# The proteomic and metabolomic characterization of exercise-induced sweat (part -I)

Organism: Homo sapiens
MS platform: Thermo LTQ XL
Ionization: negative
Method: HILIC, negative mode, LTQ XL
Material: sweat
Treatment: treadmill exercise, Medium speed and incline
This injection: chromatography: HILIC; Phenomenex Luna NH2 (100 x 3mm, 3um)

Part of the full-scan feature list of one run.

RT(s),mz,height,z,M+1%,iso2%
380,166.014,2.9e4,-,-,-
382,129.056,2.9e4,-,-,-
383,175.073,5.2e4,-,-,-
383,123.062,3.1e4,-,-,-
384,186.813,3.2e4,-,-,-
387,134.050,1.3e5,-,-,-
387,191.020,1.3e5,-,-,-
387,186.806,3.1e4,-,-,-
388,152.060,1.9e6,-,-,-
388,146.046,1.1e6,1,5,-
388,128.036,1.3e5,-,-,-
388,151.057,8.0e4,-,-,-
389,166.015,2.6e4,-,-,-
391,154.063,1.4e6,1,7,-
393,309.131,4.7e4,-,-,-
393,163.074,6.3e5,-,-,-
393,318.144,3.2e4,-,-,-
393,129.056,2.8e4,-,-,-
395,123.062,3.5e4,-,-,-
396,132.031,2.1e6,1,5,-
396,137.041,1.6e6,-,-,-
396,191.020,7.7e4,-,-,-
396,136.039,3.8e4,-,-,-
396,115.004,3.2e4,-,-,-
398,186.818,3.1e4,-,-,-
398,152.060,2.8e4,-,-,-
399,161.057,8.7e4,-,-,-
400,131.047,5.2e4,-,-,-
400,352.997,4.7e4,-,-,-
402,186.796,2.4e4,-,-,-
404,194.928,6.1e5,-,-,-
404,196.924,6.1e4,-,-,-
406,191.020,8.0e4,-,-,-
409,203.068,4.1e4,-,-,-
409,129.056,3.5e4,-,-,-
410,123.062,2.6e4,-,-,-
410,166.015,2.5e4,-,-,-
411,233.079,5.1e4,-,-,-
413,106.042,3.6e5,-,-,-
413,121.030,2.7e4,-,-,-
413,100.961,3.2e4,-,-,-
415,129.056,4.3e4,-,-,-
421,121.030,2.7e4,-,-,-
421,154.063,3.7e4,-,-,-
421,123.062,3.5e4,-,-,-
423,166.015,3.0e4,-,-,-
423,129.056,3.0e4,-,-,-
424,186.810,2.3e4,-,-,-
425,166.015,2.2e4,-,-,-
425,123.062,2.6e4,-,-,-
427,186.788,2.3e4,-,-,-
428,121.030,2.2e4,-,-,-
429,129.056,2.6e4,-,-,-
431,186.795,3.0e4,-,-,-
432,128.036,3.9e4,-,-,-
432,219.110,4.7e5,1,6,-
432,229.119,3.4e5,-,-,-
432,186.796,3.3e4,-,-,-
433,241.093,3.2e4,-,-,-
433,173.105,1.1e6,1,5,-
433,183.113,7.9e5,-,-,-
434,247.031,3.4e5,-,-,-
436,166.016,2.2e4,-,-,-
436,225.100,3.4e4,-,-,-
440,128.036,3.3e4,-,-,-
441,186.813,2.7e4,-,-,-
441,241.095,5.4e4,-,-,-
442,121.030,3.0e4,-,-,-
442,154.063,3.8e4,-,-,-
446,129.056,3.4e4,-,-,-
446,283.105,5.9e4,-,-,-
448,166.015,3.0e4,-,-,-
450,129.056,3.1e4,-,-,-
451,121.030,2.6e4,-,-,-
451,211.084,5.1e4,-,-,-
454,128.036,3.7e4,-,-,-
456,121.030,2.8e4,-,-,-
457,137.010,2.9e4,-,-,-
458,186.801,2.7e4,-,-,-
459,128.036,2.9e4,-,-,-
460,121.030,3.5e4,-,-,-
465,129.056,3.5e4,-,-,-
465,166.015,2.4e4,-,-,-
465,186.819,3.1e4,-,-,-
468,186.810,2.5e4,-,-,-
469,121.030,2.7e4,-,-,-
469,128.036,2.8e4,-,-,-
471,186.808,2.5e4,-,-,-
473,128.036,2.2e4,-,-,-
474,107.045,2.1e4,-,-,-
476,121.030,3.5e4,-,-,-
477,166.015,2.7e4,-,-,-
481,128.036,3.4e4,-,-,-
482,129.056,2.9e4,-,-,-
482,166.015,2.3e4,-,-,-
483,128.036,2.2e4,-,-,-
485,109.041,2.5e4,-,-,-
486,186.805,2.9e4,-,-,-
486,121.030,2.6e4,-,-,-
487,159.980,4.1e4,-,-,-
489,158.979,3.4e5,-,-,-
490,114.989,4.8e4,-,-,-
490,160.977,5.9e4,-,-,-
491,121.030,2.8e4,-,-,-
496,121.030,2.3e4,-,-,-
499,118.051,4.1e4,-,-,-
502,137.010,2.2e4,-,-,-
503,121.030,2.8e4,-,-,-
504,129.056,2.8e4,-,-,-
505,186.802,2.8e4,-,-,-
507,121.030,3.3e4,-,-,-
512,109.041,2.9e4,-,-,-
512,107.025,2.1e4,-,-,-
514,186.806,2.9e4,-,-,-
515,109.041,2.4e4,-,-,-
516,128.036,3.0e4,-,-,-
517,129.056,3.5e4,-,-,-
521,166.015,2.9e4,-,-,-
522,158.979,3.3e4,-,-,-
523,107.045,2.2e4,-,-,-
525,109.041,2.8e4,-,-,-
525,118.052,3.6e4,-,-,-
526,121.030,3.3e4,-,-,-
526,166.015,2.4e4,-,-,-
526,186.809,3.3e4,-,-,-
528,128.036,2.7e4,-,-,-
533,118.051,2.5e4,-,-,-
534,186.791,2.2e4,-,-,-
534,186.806,2.5e4,-,-,-
535,129.056,3.1e4,-,-,-
537,109.041,2.6e4,-,-,-
540,118.052,3.1e4,-,-,-
542,109.041,2.5e4,-,-,-
544,186.801,2.4e4,-,-,-
548,136.052,2.9e4,-,-,-
548,128.036,2.4e4,-,-,-
551,118.051,3.0e4,-,-,-
551,100.961,2.1e4,-,-,-
551,109.041,3.5e4,-,-,-
553,186.814,2.2e4,-,-,-
555,121.030,2.9e4,-,-,-
556,129.056,4.0e4,-,-,-
557,186.807,3.5e4,-,-,-
557,118.052,2.9e4,-,-,-
558,136.052,2.4e4,-,-,-
559,128.960,5.1e4,-,-,-
561,186.810,2.9e4,-,-,-
561,107.045,2.8e4,-,-,-
561,121.030,3.1e4,-,-,-
564,109.041,3.1e4,-,-,-
564,118.051,3.0e4,-,-,-
565,166.015,2.3e4,-,-,-
566,137.010,2.1e4,-,-,-
568,186.823,2.5e4,-,-,-
570,135.030,3.8e4,-,-,-
571,129.056,2.7e4,-,-,-
571,107.025,2.2e4,-,-,-
572,136.052,3.1e4,-,-,-
574,107.026,2.5e4,-,-,-
574,118.052,3.0e4,-,-,-
575,128.036,2.1e4,-,-,-
577,129.056,3.2e4,-,-,-
582,136.052,2.4e4,-,-,-
584,118.051,2.4e4,-,-,-
584,107.026,2.7e4,-,-,-
584,186.801,2.5e4,-,-,-
586,121.030,3.1e4,-,-,-
586,109.041,2.7e4,-,-,-
588,129.056,2.4e4,-,-,-
588,186.799,2.2e4,-,-,-
588,118.052,2.1e4,-,-,-
591,186.803,2.3e4,-,-,-
593,109.041,3.8e4,-,-,-
596,118.051,2.5e4,-,-,-
597,128.036,2.1e4,-,-,-
599,129.056,2.8e4,-,-,-
606,136.052,2.9e4,-,-,-
606,118.051,2.1e4,-,-,-
611,107.026,3.0e4,-,-,-
613,186.800,2.6e4,-,-,-
616,118.051,2.2e4,-,-,-
618,121.030,3.5e4,-,-,-
618,107.045,3.3e4,-,-,-
620,186.792,2.2e4,-,-,-
620,186.819,2.5e4,-,-,-
622,174.957,2.6e4,-,-,-
622,128.036,2.1e4,-,-,-
622,129.056,2.8e4,-,-,-
624,118.051,2.8e4,-,-,-
624,186.804,2.3e4,-,-,-
625,107.026,3.4e4,-,-,-
626,135.031,4.0e4,-,-,-
631,186.805,2.2e4,-,-,-
632,145.052,2.5e4,-,-,-
632,186.818,2.2e4,-,-,-
634,122.037,2.8e4,-,-,-
634,129.056,3.1e4,-,-,-
635,186.823,2.1e4,-,-,-
635,121.030,3.3e4,-,-,-
636,186.810,2.2e4,-,-,-
